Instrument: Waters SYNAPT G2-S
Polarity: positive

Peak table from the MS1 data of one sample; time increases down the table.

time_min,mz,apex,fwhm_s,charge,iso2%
1.04,197.9613,9.6e2,20,-,-
1.04,279.0928,9.4e2,48,-,-
1.04,110.9758,8.3e2,16,-,-
1.04,173.9615,7.8e2,16,-,-
1.04,220.1126,6.8e2,36,-,-
1.04,157.9663,5.9e2,20,-,-
1.04,132.1023,5.8e2,20,-,-
1.04,126.9480,4.6e2,12,-,-
1.04,254.9944,4.3e2,28,-,-
1.04,169.9666,4.2e2,28,-,-
1.04,265.0255,4.0e2,20,-,-
1.04,135.9259,3.8e2,20,-,-
1.04,159.0675,3.8e2,20,-,-
1.04,165.0539,3.4e2,20,-,-
1.04,174.1293,2.6e2,28,-,-
1.04,219.0158,2.6e2,25,-,-
1.04,128.0225,1.5e2,23,-,-
1.10,143.0731,1.9e3,15,-,-
1.10,142.0653,1.6e3,15,-,-
1.10,133.9277,1.2e3,28,-,-
1.10,117.0577,8.7e2,12,-,-
1.10,133.9306,8.1e2,32,-,-
1.10,143.0384,5.9e2,16,-,-
1.10,185.8838,5.3e2,25,-,-
1.10,116.9679,4.8e2,25,-,-
1.10,205.0021,4.4e2,20,-,-
1.10,293.8560,3.0e2,31,-,-
1.10,144.9580,2.8e2,41,-,-
1.10,144.9819,2.6e2,56,-,-
1.10,141.9709,2.0e2,15,-,-
1.18,114.9703,9.1e2,31,-,-
1.18,156.0099,8.1e2,31,-,-
1.18,211.9433,4.8e2,28,-,-
1.18,139.0084,4.6e2,40,-,-
1.18,137.9645,4.2e2,59,-,-
1.18,210.9653,4.2e2,16,-,-
1.18,226.9095,3.3e2,25,-,-
1.18,239.9378,3.2e2,23,-,-
1.18,173.0130,3.0e2,20,-,-
1.18,114.9589,2.7e2,51,-,-
